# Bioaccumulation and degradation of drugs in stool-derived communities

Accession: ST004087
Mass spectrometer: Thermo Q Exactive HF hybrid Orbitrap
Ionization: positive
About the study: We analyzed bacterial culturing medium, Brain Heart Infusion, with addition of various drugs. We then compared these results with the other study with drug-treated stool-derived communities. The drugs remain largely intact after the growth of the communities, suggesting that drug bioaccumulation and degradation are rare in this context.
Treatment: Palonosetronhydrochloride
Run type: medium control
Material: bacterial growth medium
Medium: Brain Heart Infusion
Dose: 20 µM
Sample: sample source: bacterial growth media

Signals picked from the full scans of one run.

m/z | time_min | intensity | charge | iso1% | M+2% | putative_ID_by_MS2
214.0897 | 0.34 | 1.2e8 | 1 | 10 | 4 |
113.9639 | 0.34 | 3.1e7 | 1 | 2 | 2 |
114.0916 | 0.34 | 1.4e7 | 1 | 6 | - |
121.9663 | 0.34 | 1.3e7 | - | - | - |
145.9855 | 0.34 | 7.0e6 | 1 | 4 | 45 |
105.9541 | 0.34 | 6.4e6 | - | - | - |
139.9633 | 0.34 | 6.0e6 | 1 | 4 | 8 |
123.9645 | 0.34 | 5.6e6 | - | - | - |
287.8889 | 0.34 | 2.7e7 | 1 | 7 | 8 |
305.8995 | 0.34 | 1.2e7 | 1 | 6 | 13 |
102.1280 | 0.34 | 7.5e6 | - | - | - | C6H16N+
182.9852 | 0.35 | 1.1e8 | 1 | 5 | 15 |
328.9155 | 0.35 | 2.0e7 | 1 | 10 | 13 |
110.0203 | 0.35 | 1.2e7 | - | - | - |
163.1330 | 0.35 | 7.6e6 | 1 | 8 | - |
180.9899 | 0.35 | 7.0e6 | - | - | - |
186.9810 | 0.35 | 6.9e6 | 1 | 5 | 14 |
139.9880 | 0.35 | 5.2e6 | 1 | 4 | 41 |
589.3972 | 0.36 | 5.9e6 | 1 | 37 | - | C33H57N4OS2+
385.2456 | 0.38 | 3.7e7 | 1 | 19 | 8 | C19H37N4S2+
569.4061 | 0.38 | 5.6e6 | 1 | 40 | - |
459.2408 | 0.40 | 7.8e6 | 1 | 26 | 8 |
431.2094 | 0.40 | 8.5e6 | 1 | 21 | - |
211.0867 | 0.40 | 5.4e6 | 1 | 13 | - | C13H11N2O+
137.1075 | 0.41 | 1.8e7 | - | - | - | C8H13N2+
390.3217 | 0.41 | 1.0e7 | 1 | 20 | - |
199.1127 | 0.41 | 9.2e6 | - | - | - |
432.2384 | 0.42 | 3.0e7 | 1 | 27 | 4 |
123.0919 | 0.42 | 2.0e7 | 1 | 8 | - | C7H11N2+
415.2118 | 0.42 | 1.2e7 | 1 | 27 | - |
362.2904 | 0.42 | 9.8e6 | - | - | - |
460.2698 | 0.42 | 6.4e6 | - | - | - |
327.2532 | 0.42 | 5.7e6 | - | - | - |
109.0763 | 0.42 | 9.6e7 | 1 | 6 | - | C6H9N2+
141.9587 | 0.42 | 2.8e7 | - | - | - |
461.2948 | 0.42 | 7.9e6 | 1 | 28 | - |
193.1701 | 0.42 | 5.5e6 | - | - | - |
211.1442 | 0.43 | 1.2e8 | 1 | 11 | - |
110.0203 | 0.43 | 3.0e7 | - | - | - |
121.0684 | 0.43 | 2.2e7 | 1 | 5 | 4 | C5H13OS+
328.9156 | 0.43 | 1.9e7 | 1 | 10 | 13 |
352.0957 | 0.43 | 1.4e7 | 1 | 16 | - |
102.1281 | 0.43 | 1.1e7 | 1 | 6 | - | C6H16N+
138.9954 | 0.43 | 1.1e7 | 1 | 5 | - |
287.8890 | 0.43 | 1.0e7 | 1 | 7 | 11 |
105.0372 | 0.43 | 8.0e6 | - | - | - |
111.0920 | 0.43 | 7.7e6 | 1 | 8 | - |
84.0812 | 0.43 | 7.6e6 | - | - | - |
265.0974 | 0.43 | 7.4e6 | 1 | 18 | - |
167.1180 | 0.43 | 6.5e6 | 1 | 10 | - |
180.1020 | 0.43 | 6.4e6 | 1 | 12 | - |
154.9903 | 0.43 | 5.5e6 | - | - | - |
245.1287 | 0.44 | 6.1e7 | 1 | 15 | - |
197.1286 | 0.44 | 4.7e7 | 1 | 9 | - |
345.0536 | 0.44 | 8.1e6 | 1 | 14 | - |
60.0450 | 0.44 | 6.6e6 | - | - | - |
132.1021 | 0.44 | 1.6e7 | 1 | 8 | - | C6H14NO2+
156.1021 | 0.44 | 8.9e6 | 1 | 8 | - | C8H14NO2+
144.0479 | 0.44 | 7.8e6 | - | - | - |
125.0712 | 0.44 | 5.0e6 | - | - | - | C6H9N2O+
229.1007 | 0.45 | 2.3e7 | 1 | 10 | 4 | C10H17N2O2S+
152.0707 | 0.45 | 1.1e7 | 1 | 7 | - | C8H10NO2+
153.1024 | 0.46 | 1.3e7 | 1 | 8 | - | C8H13N2O+
165.1024 | 0.46 | 1.2e7 | 1 | 10 | - | C9H13N2O+
338.0800 | 0.46 | 6.1e6 | 1 | 15 | - |
142.0864 | 0.47 | 1.0e7 | 1 | 8 | - |
96.0448 | 0.48 | 6.7e6 | 1 | 5 | - |
241.1548 | 0.51 | 1.2e7 | 1 | 11 | - | C12H21N2O3+
202.1439 | 0.52 | 6.8e6 | 1 | 9 | - | C10H20NO3+
139.0867 | 0.53 | 3.4e7 | 1 | 7 | - | C7H11N2O+
93.0373 | 0.53 | 1.8e7 | 1 | 3 | 5 |
195.1130 | 0.53 | 1.2e7 | 1 | 9 | - | C10H15N2O2+
309.0871 | 0.53 | 5.8e6 | 1 | 19 | - |
98.5124 | 0.53 | 5.3e6 | - | - | - |
79.0215 | 0.54 | 2.1e7 | - | - | - |
227.1391 | 0.54 | 8.7e6 | 1 | 13 | - | C11H19N2O3+
181.0972 | 0.54 | 5.4e6 | 1 | 11 | - | C9H13N2O2+
100.0760 | 0.54 | 1.1e8 | 1 | 5 | - |
86.0605 | 0.54 | 2.4e7 | 1 | 4 | - |
430.2010 | 0.54 | 1.5e7 | 1 | 21 | 3 | C19H32N3O6S+
114.0552 | 0.54 | 7.5e6 | - | - | - | C5H8NO2+
384.2131 | 0.54 | 5.4e6 | 1 | 17 | - | C18H30N3O6+
118.0865 | 0.55 | 7.9e6 | - | - | - |
219.9727 | 0.55 | 4.6e7 | 1 | 4 | 4 |
178.9461 | 0.55 | 1.7e7 | - | - | - |
261.1236 | 0.55 | 1.4e7 | 1 | 14 | - | cyclo(tyrosyl-prolyl), C14H16N2O3 [M+H]+
361.0484 | 0.55 | 4.9e6 | 1 | 16 | - |
80.0251 | 0.57 | 7.9e7 | - | - | - |
63.9982 | 0.57 | 1.5e7 | - | - | - |
287.1967 | 0.57 | 5.4e6 | - | - | - |
252.1233 | 0.57 | 5.4e6 | - | - | - | C13H18NO4+
79.0216 | 0.59 | 5.4e9 | 1 | 2 | 6 |
80.0250 | 0.59 | 1.3e8 | - | - | - |
256.9601 | 0.59 | 6.4e7 | 1 | 4 | 7 |
80.0211 | 0.59 | 4.8e7 | 1 | 4 | 20 |
144.9879 | 0.59 | 2.3e7 | - | - | - |
61.0112 | 0.59 | 2.2e7 | - | - | - |
254.9647 | 0.59 | 4.8e6 | - | - | - |
101.0035 | 0.60 | 5.6e6 | - | - | - |
157.0353 | 0.60 | 9.2e8 | 1 | 4 | 9 | C4H13O2S2+
81.0175 | 0.60 | 3.2e8 | 1 | 3 | 1 |
120.0480 | 0.60 | 1.1e7 | - | - | - |
158.0347 | 0.61 | 1.3e7 | - | - | - |
63.9983 | 0.62 | 2.8e7 | - | - | - |
79.0217 | 0.63 | 5.1e9 | 1 | 3 | 6 |
157.0293 | 0.63 | 6.5e6 | - | - | - |
123.0555 | 0.64 | 9.2e7 | 1 | 7 | - | Nicotinamide, C6H6N2O [M+H]+
79.0217 | 0.64 | 5.4e9 | - | - | - |
273.9502 | 0.65 | 6.0e6 | - | - | - |
79.0217 | 0.66 | 3.8e9 | - | - | - |
80.0211 | 0.66 | 3.2e7 | - | - | - |
110.0603 | 0.67 | 3.7e7 | 1 | 7 | - | C6H8NO+
80.0211 | 0.68 | 2.8e7 | - | - | - |
261.1236 | 0.68 | 2.2e7 | 1 | 16 | - | cyclo(tyrosyl-prolyl), C14H16N2O3 [M+H]+
169.0973 | 0.68 | 6.6e6 | - | - | - | C8H13N2O2+
199.1079 | 0.68 | 8.0e6 | 1 | 12 | - |
183.1129 | 0.68 | 5.8e6 | - | - | - | C9H15N2O2+
80.0252 | 0.69 | 5.4e7 | - | - | - |
79.0346 | 0.69 | 1.8e7 | - | - | - |
126.0551 | 0.69 | 9.1e6 | - | - | - | C6H8NO2+
218.1388 | 0.69 | 6.1e6 | 1 | 12 | - | C10H20NO4+
86.0604 | 0.70 | 8.1e6 | - | - | - |
79.0217 | 0.72 | 1.1e9 | - | - | - |
86.0605 | 0.72 | 3.6e7 | 1 | 5 | - |
146.0813 | 0.72 | 3.0e7 | 1 | 6 | - |
155.0816 | 0.72 | 9.2e6 | 1 | 6 | - |
173.1286 | 0.72 | 5.0e6 | - | - | - | N-(4-acetamidobutyl)acetamide, C8H16N2O2 [M+H]+
79.0216 | 0.74 | 7.4e8 | - | - | - |
98.0604 | 0.74 | 5.3e6 | - | - | - |
193.1701 | 0.75 | 8.8e6 | 1 | 14 | - | C12H21N2+
81.0175 | 0.76 | 2.6e7 | - | - | - |
80.0250 | 0.77 | 9.2e6 | - | - | - |
98.0604 | 0.78 | 6.5e6 | 1 | 6 | - |
182.1289 | 0.78 | 6.0e6 | 1 | 10 | - |
179.1544 | 0.78 | 1.3e7 | - | - | - |
314.2075 | 0.78 | 1.1e7 | 1 | 19 | - |
141.9587 | 0.78 | 6.7e6 | - | - | - |
182.9852 | 0.80 | 2.7e7 | 1 | 5 | - |
140.0707 | 0.80 | 9.4e6 | 1 | 8 | - | C7H10NO2+
213.1387 | 0.80 | 7.1e6 | 1 | 15 | 16 | C14H17N2+
124.0874 | 0.80 | 5.5e6 | - | - | - | C6H10N3+
185.0970 | 0.81 | 5.1e6 | 1 | 10 | - |
151.1230 | 0.82 | 1.4e7 | - | - | - | C9H15N2+
79.0217 | 0.82 | 1.9e8 | - | - | - |
110.0203 | 0.82 | 4.9e6 | - | - | - |
165.1387 | 0.83 | 2.2e7 | - | - | - | C10H17N2+
191.1543 | 0.83 | 9.1e6 | 1 | 11 | - | C12H19N2+
293.1132 | 0.83 | 7.9e6 | - | - | - |
124.0871 | 0.84 | 6.5e6 | - | - | - | C6H10N3+
88.1125 | 0.84 | 5.1e6 | - | - | - |
199.1230 | 0.84 | 1.1e7 | 1 | 15 | - | C13H15N2+
157.0972 | 0.84 | 6.5e6 | 1 | 7 | - | C7H13N2O2+
250.1163 | 0.85 | 7.8e6 | 1 | 10 | - |
185.0922 | 0.86 | 7.4e6 | - | - | - |
298.0969 | 0.87 | 8.8e7 | 1 | 12 | 4 | 5'-methylthioadenosine, C11H15N5O3S [M+H]+
228.1344 | 0.88 | 5.6e7 | 1 | 10 | - | C10H18N3O3+
211.1078 | 0.88 | 1.2e7 | 1 | 11 | - | C10H15N2O3+
88.1125 | 0.88 | 5.2e6 | - | - | - |
151.1230 | 0.89 | 3.6e7 | 1 | 9 | - | C9H15N2+
213.1235 | 0.89 | 6.8e6 | 1 | 12 | - | C10H17N2O3+
124.0871 | 0.90 | 7.5e6 | - | - | - | C6H10N3+
102.1281 | 0.91 | 1.0e7 | - | - | - | C6H16N+
243.1342 | 0.91 | 1.1e7 | 1 | 12 | - | C11H19N2O4+
262.1188 | 0.91 | 6.4e6 | 1 | 18 | - | C13H16N3O3+
185.1074 | 0.92 | 1.1e7 | 1 | 13 | - | C12H13N2+
124.0871 | 0.93 | 7.0e6 | - | - | - | C6H10N3+
186.0762 | 0.94 | 6.4e6 | 1 | 9 | - | C8H12NO4+
79.0217 | 0.95 | 7.5e7 | - | - | - |
61.0402 | 0.95 | 5.2e6 | - | - | - |
183.0917 | 0.95 | 6.8e6 | - | - | - |
220.1181 | 0.96 | 6.2e7 | 1 | 11 | 1 | pantothenic acid, C9H17NO5 [M+H]+
225.1235 | 0.96 | 1.3e7 | 1 | 12 | - | C11H17N2O3+
242.1500 | 0.98 | 6.7e7 | - | - | - |
264.1320 | 0.99 | 1.3e7 | 1 | 11 | - |
199.1078 | 1.00 | 3.4e7 | 1 | 10 | - | C9H15N2O3+
411.2605 | 1.01 | 2.1e7 | 1 | 20 | - | C20H35N4O5+
243.1539 | 1.01 | 6.1e6 | - | - | - |
79.0217 | 1.01 | 6.3e7 | - | - | - |
185.0922 | 1.02 | 1.4e7 | 1 | 8 | - | C8H13N2O3+
175.1078 | 1.02 | 1.2e7 | 1 | 7 | - |
132.1021 | 1.03 | 2.2e7 | 1 | 7 | - | C6H14NO2+
86.0969 | 1.03 | 7.2e6 | 1 | 6 | - |
276.1344 | 1.03 | 6.8e6 | - | - | - | C14H18N3O3+
214.1187 | 1.05 | 1.4e7 | 1 | 8 | - | C9H16N3O3+
124.0395 | 1.05 | 3.9e7 | 1 | 6 | - | C6H6NO2+
330.2026 | 1.05 | 1.2e7 | - | - | - | C15H28N3O5+
427.2554 | 1.05 | 8.9e6 | 1 | 23 | - |
124.0871 | 1.05 | 7.7e6 | - | - | - | C6H10N3+
102.1281 | 1.06 | 1.2e7 | 1 | 6 | - | C6H16N+
215.1391 | 1.06 | 6.1e6 | 1 | 10 | - |
74.0969 | 1.06 | 5.5e6 | 1 | 6 | - |
140.0819 | 1.07 | 8.5e6 | - | - | - | C6H10N3O+
227.1027 | 1.08 | 3.8e7 | 1 | 11 | 1 |
209.0922 | 1.08 | 8.8e6 | 1 | 10 | - | C10H13N2O3+
246.0909 | 1.08 | 5.3e6 | - | - | - | C9H16N3O3S+
150.0775 | 1.09 | 7.1e6 | 1 | 7 | - |
137.1074 | 1.10 | 1.8e7 | - | - | - | C8H13N2+
170.0813 | 1.10 | 1.7e7 | - | - | - | C8H12NO3+
195.1493 | 1.10 | 5.1e6 | 1 | 14 | - | C11H19N2O+
79.0217 | 1.12 | 4.8e7 | - | - | - |
229.1185 | 1.12 | 4.9e6 | 1 | 10 | - | C10H17N2O4+
212.1031 | 1.13 | 6.0e7 | 1 | 10 | - | C9H14N3O3+
195.0766 | 1.13 | 2.2e7 | 1 | 9 | - | C9H11N2O3+
178.1340 | 1.14 | 1.0e7 | 1 | 10 | - | C10H16N3+
79.0217 | 1.15 | 4.5e7 | - | - | - |
170.0813 | 1.15 | 2.1e7 | 1 | 9 | 2 | C8H12NO3+
171.0765 | 1.15 | 6.2e6 | 1 | 8 | - |
226.1187 | 1.16 | 1.7e7 | 1 | 12 | - | C10H16N3O3+
184.1082 | 1.18 | 1.1e7 | - | - | - | C8H14N3O2+
181.0972 | 1.18 | 8.6e6 | 1 | 10 | - | C9H13N2O2+
245.0956 | 1.19 | 6.4e7 | 1 | 10 | 4 | C10H17N2O3S+
137.1074 | 1.19 | 4.2e7 | 1 | 8 | - | C8H13N2+
149.1074 | 1.19 | 9.3e6 | - | - | - | C9H13N2+
290.1534 | 1.19 | 7.0e6 | 1 | 11 | 4 |
298.1163 | 1.20 | 4.9e6 | 1 | 17 | - | C14H17N3NaO3+
88.1125 | 1.22 | 6.9e6 | - | - | - |
276.1344 | 1.24 | 4.1e7 | 1 | 15 | 1 | C14H18N3O3+
79.0217 | 1.24 | 4.1e7 | - | - | - |
88.1125 | 1.24 | 5.6e6 | - | - | - |
86.0604 | 1.24 | 5.2e6 | - | - | - | C4H8NO+
228.1344 | 1.25 | 8.1e6 | 1 | 8 | - | C10H18N3O3+
259.1078 | 1.25 | 4.9e6 | 1 | 9 | - |
206.1024 | 1.26 | 1.0e7 | 1 | 11 | - | C8H16NO5+
124.0870 | 1.26 | 9.7e6 | - | - | - | C6H10N3+
183.1129 | 1.26 | 6.1e6 | 1 | 10 | - |
102.1280 | 1.26 | 6.0e6 | - | - | - | C6H16N+
74.2980 | 1.26 | 5.8e6 | - | - | - |
147.0764 | 1.27 | 8.0e6 | 1 | 5 | - |
86.0604 | 1.28 | 7.5e6 | 1 | 5 | - | C4H8NO+
74.2982 | 1.31 | 9.6e6 | - | - | - |
102.1280 | 1.33 | 7.2e6 | - | - | - | C6H16N+
123.0918 | 1.35 | 3.1e7 | 1 | 8 | - | C7H11N2+
167.1179 | 1.36 | 6.3e6 | 1 | 10 | - | C9H15N2O+
118.0865 | 1.38 | 7.0e6 | - | - | - |
227.1027 | 1.39 | 2.1e7 | - | - | - |
135.0918 | 1.39 | 8.1e6 | 1 | 11 | - |
79.0217 | 1.39 | 2.8e7 | - | - | - |
297.1961 | 1.41 | 1.1e9 | 1 | 21 | 2 | Palonosetron, C19H24N2O [M+H]+
132.1021 | 1.41 | 1.1e7 | - | - | - |
124.0871 | 1.41 | 1.0e7 | - | - | - | C6H10N3+
74.2981 | 1.41 | 1.2e7 | - | - | - |
79.0217 | 1.42 | 2.6e7 | - | - | - |
88.1125 | 1.43 | 5.8e6 | - | - | - |
297.1803 | 1.43 | 5.7e6 | - | - | - |
74.2988 | 1.44 | 1.1e7 | - | - | - |
74.2995 | 1.44 | 7.2e6 | - | - | - |
297.1762 | 1.44 | 6.9e6 | - | - | - |
212.1031 | 1.47 | 4.8e7 | - | - | - | C9H14N3O3+
158.0813 | 1.50 | 2.2e7 | - | - | - | C7H12NO3+
184.0639 | 1.54 | 3.0e7 | 1 | 5 | 4 | C5H14NO4S+
132.1021 | 1.54 | 1.2e7 | - | - | - |
124.0871 | 1.54 | 1.2e7 | - | - | - | C6H10N3+
88.1125 | 1.54 | 1.3e7 | - | - | - | C5H14N+
105.0702 | 1.55 | 9.3e6 | - | - | - | C8H9+
245.0957 | 1.56 | 3.4e7 | 1 | 10 | 4 | C10H17N2O3S+
196.1697 | 1.56 | 2.0e7 | - | - | - | C12H22NO+
226.1188 | 1.56 | 1.3e7 | 1 | 10 | - | C10H16N3O3+
198.1853 | 1.56 | 8.6e6 | - | - | - | C12H24NO+
319.1185 | 1.58 | 4.9e6 | 1 | 12 | 6 |
109.0763 | 1.59 | 2.0e7 | 1 | 7 | - | C6H9N2+
137.0652 | 1.59 | 1.3e7 | - | - | - |
137.0651 | 1.62 | 2.0e7 | - | - | - |
328.1868 | 1.63 | 8.6e6 | 1 | 18 | - | C15H26N3O5+
136.0618 | 1.63 | 3.9e8 | 1 | 0 | - | C5H6N5+
153.1023 | 1.63 | 7.8e6 | - | - | - | C8H13N2O+
243.1340 | 1.64 | 6.1e7 | 1 | 12 | 1 |
378.1885 | 1.64 | 1.0e7 | 1 | 17 | 2 |
485.2608 | 1.64 | 8.3e6 | 1 | 31 | 4 |
137.0589 | 1.64 | 7.3e6 | - | - | - |
194.1652 | 1.64 | 7.1e6 | 1 | 12 | - | C11H20N3+
122.0966 | 1.65 | 2.2e7 | 1 | 9 | - | C8H12N+
105.0702 | 1.65 | 2.5e7 | 1 | 9 | - | C8H9+
219.0798 | 1.67 | 1.4e7 | 1 | 9 | - | C8H15N2O3S+
102.1280 | 1.67 | 1.0e7 | - | - | - | C6H16N+
186.0873 | 1.67 | 5.2e6 | - | - | - | C7H12N3O3+
272.1003 | 1.67 | 1.2e7 | 1 | 10 | - |
137.0458 | 1.69 | 1.8e8 | 1 | 5 | - |
206.1023 | 1.69 | 1.1e7 | 1 | 8 | - | C8H16NO5+
124.0871 | 1.70 | 1.0e7 | - | - | - | C6H10N3+
74.0969 | 1.70 | 5.7e6 | 1 | 6 | - |
404.1426 | 1.71 | 3.5e7 | 1 | 15 | 2 |
164.0819 | 1.71 | 3.0e7 | 1 | 8 | - | C8H10N3O+
79.0217 | 1.71 | 2.5e7 | - | - | - |
200.1030 | 1.71 | 9.4e6 | 1 | 8 | - | C8H14N3O3+
183.0764 | 1.71 | 6.0e6 | 1 | 11 | - |
67.0252 | 1.71 | 5.7e6 | - | - | - |
269.1013 | 1.71 | 4.8e6 | - | - | - |
268.1040 | 1.72 | 5.0e8 | 1 | 11 | 1 |
250.1047 | 1.72 | 1.1e7 | 1 | 11 | - |
74.0969 | 1.72 | 5.1e6 | 1 | 6 | - |
79.0216 | 1.73 | 2.2e7 | - | - | - |
114.0663 | 1.73 | 9.7e8 | 1 | 4 | - | C4H8N3O+
95.0607 | 1.74 | 1.6e7 | - | - | - |
227.1251 | 1.75 | 3.1e8 | 1 | 8 | - | C8H15N6O2+
115.0698 | 1.75 | 6.0e7 | 1 | 2 | - |
115.0635 | 1.75 | 1.4e7 | 1 | 6 | - |
117.0852 | 1.75 | 7.2e6 | - | - | - |
381.1629 | 1.75 | 5.0e6 | 1 | 20 | - |
114.0664 | 1.76 | 1.4e9 | 1 | 0 | - | C4H8N3O+
84.0812 | 1.76 | 9.9e6 | 1 | 6 | - | C5H10N+
228.1222 | 1.76 | 6.6e6 | - | - | - |
115.0698 | 1.76 | 5.9e7 | 1 | 2 | - |
99.0920 | 1.76 | 8.1e6 | - | - | - | C5H11N2+
102.1280 | 1.77 | 1.7e7 | - | - | - | C6H16N+
129.1024 | 1.77 | 1.5e7 | 1 | 7 | - | C6H13N2O+
172.1193 | 1.77 | 9.3e6 | - | - | - | C6H14N5O+
88.1125 | 1.77 | 8.6e6 | - | - | - |
86.0968 | 1.78 | 1.2e7 | 1 | 5 | - | C5H12N+
214.0897 | 1.78 | 4.0e7 | - | - | - |
104.1259 | 1.78 | 8.2e6 | - | - | - |
104.0871 | 1.78 | 6.2e6 | - | - | - |
79.0217 | 1.79 | 1.0e7 | - | - | - |
167.0928 | 1.81 | 8.8e6 | 1 | 11 | - |
104.1072 | 1.82 | 2.6e9 | 1 | 0 | - | C5H14NO [M]+
113.1637 | 1.82 | 1.6e7 | 1 | 5 | - |
105.1106 | 1.82 | 1.5e8 | 1 | 2 | - |
167.1179 | 1.82 | 5.9e6 | 1 | 13 | - |
139.0866 | 1.84 | 5.5e6 | 1 | 7 | - | C7H11N2O+
102.1281 | 1.85 | 1.3e7 | - | - | - | C6H16N+
72.0813 | 1.85 | 4.9e6 | - | - | - |
409.2446 | 1.86 | 6.5e6 | 1 | 23 | - | C20H33N4O5+
88.1125 | 1.86 | 9.6e6 | 1 | 7 | - |
140.0819 | 1.86 | 8.7e6 | 1 | 6 | - |
211.1190 | 1.87 | 6.3e6 | 1 | 8 | - | C9H15N4O2+
194.1652 | 1.88 | 1.8e7 | 1 | 11 | - | C11H20N3+
79.0217 | 1.88 | 1.4e7 | - | - | - |
124.0871 | 1.89 | 1.4e7 | 1 | 6 | - | C6H10N3+
88.1125 | 1.89 | 8.4e6 | - | - | - |
166.0724 | 1.90 | 1.5e7 | 1 | 6 | - |
602.2645 | 1.90 | 6.3e6 | 1 | 35 | - | C29H40N5O7S+
154.0724 | 1.90 | 1.4e7 | 1 | 6 | - | C5H7N5O [M+H]+
132.1020 | 1.90 | 1.2e7 | - | - | - | C6H14NO2+
277.1184 | 1.90 | 1.1e7 | 1 | 17 | - |
358.2702 | 1.90 | 9.8e6 | 1 | 18 | 3 |
314.1711 | 1.90 | 8.3e6 | 1 | 14 | - | C14H24N3O5+
340.1869 | 1.90 | 6.0e6 | 1 | 16 | - |
292.1293 | 1.91 | 1.1e7 | 1 | 16 | - | C14H18N3O4+
156.1132 | 1.91 | 5.9e6 | 1 | 8 | - | C7H14N3O+
85.1326 | 1.92 | 4.1e7 | 1 | 3 | - |
273.1599 | 1.92 | 5.0e6 | 1 | 18 | - | C16H21N2O2+
85.1327 | 1.92 | 4.5e7 | 1 | 2 | - |
279.1704 | 1.92 | 1.9e7 | 1 | 15 | 2 |
229.1183 | 1.93 | 8.5e7 | 1 | 11 | 1 | C10H17N2O4+
457.2295 | 1.93 | 1.6e7 | 1 | 20 | 3 | C20H33N4O8+
174.1125 | 1.94 | 8.0e6 | 1 | 6 | - | C8H16NO3+
121.0650 | 1.95 | 8.7e6 | 1 | 8 | - | C8H9O+
316.1293 | 1.95 | 2.1e7 | - | - | - |
376.2233 | 1.96 | 1.6e7 | 1 | 23 | 2 |
74.0718 | 1.97 | 2.6e7 | 1 | 3 | - |
126.0663 | 1.97 | 4.8e6 | - | - | - |
255.1704 | 1.97 | 1.6e7 | 1 | 13 | 1 | C13H23N2O3+
183.1129 | 1.97 | 1.4e7 | 1 | 9 | - |
209.1285 | 1.97 | 1.1e7 | 1 | 13 | - | C11H17N2O2+
70.0656 | 1.98 | 2.0e7 | 1 | 5 | - |
194.1653 | 1.98 | 1.7e7 | 1 | 10 | - | C11H20N3+
90.0917 | 1.98 | 5.0e6 | 1 | 4 | - |
344.2546 | 1.99 | 1.2e7 | 1 | 21 | 3 |
211.1442 | 1.99 | 7.5e6 | 1 | 13 | - |
130.0976 | 1.99 | 2.4e8 | 1 | 0 | - | C5H12N3O+
112.0872 | 1.99 | 2.6e7 | 1 | 5 | - |
131.1010 | 1.99 | 1.3e7 | - | - | - |
251.1503 | 2.00 | 2.5e8 | 1 | 13 | 1 |
289.1547 | 2.00 | 7.5e6 | 1 | 17 | - |
84.0812 | 2.00 | 7.0e6 | 1 | 9 | - | C5H10N+
127.1231 | 2.01 | 1.6e7 | 1 | 9 | - | C7H15N2+
496.2769 | 2.01 | 4.0e7 | 1 | 24 | 5 | C23H38N5O7+
112.0508 | 2.03 | 4.9e7 | 1 | 4 | - |
308.1718 | 2.03 | 2.0e7 | 1 | 14 | - |
180.1496 | 2.03 | 7.6e6 | 1 | 10 | - | C10H18N3+
245.1860 | 2.03 | 1.9e8 | 1 | 13 | 1 | C12H25N2O3+
342.2389 | 2.03 | 1.4e7 | 1 | 19 | - | diprotin A, C17H31N3O4 [M+H]+
317.1345 | 2.03 | 1.0e7 | 1 | 15 | - | C13H21N2O7+
356.2293 | 2.03 | 6.1e6 | 1 | 19 | 3 |
197.1285 | 2.03 | 5.7e6 | 1 | 11 | - | C10H17N2O2+
489.3650 | 2.03 | 5.2e6 | 1 | 25 | - | C24H49N4O6+
473.2763 | 2.04 | 3.8e7 | 1 | 28 | 3 | C25H37N4O5+
74.0605 | 2.05 | 2.9e7 | 1 | 4 | - |
318.2177 | 2.05 | 7.8e6 | 1 | 18 | - |
285.1347 | 2.06 | 2.4e7 | 1 | 15 | - |
889.4822 | 2.06 | 1.3e7 | 1 | 52 | 15 |
265.1548 | 2.06 | 8.7e6 | 1 | 15 | - |
237.1347 | 2.07 | 9.0e6 | 1 | 11 | - | C11H17N4O2+
308.1719 | 2.08 | 1.3e7 | 1 | 14 | - |
242.1136 | 2.08 | 8.0e6 | 1 | 11 | - | C10H16N3O4+
269.1069 | 2.09 | 1.5e7 | 1 | 11 | 4 | C11H17N4O2S+
330.2389 | 2.09 | 7.9e6 | 1 | 17 | - |
636.3395 | 2.09 | 5.2e6 | 1 | 38 | - | C34H46N5O7+
279.1705 | 2.10 | 2.4e7 | 1 | 17 | 1 |
261.0905 | 2.10 | 1.4e7 | 1 | 11 | 4 | C10H17N2O4S+
318.1814 | 2.10 | 5.2e6 | 1 | 19 | - |
505.3024 | 2.10 | 1.0e7 | 1 | 31 | 6 |
427.2917 | 2.11 | 2.3e7 | 1 | 21 | 3 | C21H39N4O5+
263.1425 | 2.11 | 5.9e6 | 1 | 12 | - | C11H23N2O3S+
235.1189 | 2.12 | 1.3e9 | 1 | 12 | 1 |
236.1163 | 2.12 | 1.7e7 | - | - | - |
469.2309 | 2.12 | 1.0e7 | 1 | 21 | - | C22H29N8O4+
661.4036 | 2.12 | 7.7e6 | 1 | 33 | - | C32H53N8O7+
137.0459 | 2.12 | 6.9e6 | 1 | 5 | - |
230.1135 | 2.12 | 5.7e6 | - | - | - |
237.1346 | 2.12 | 2.3e7 | 1 | 14 | - | C11H17N4O2+
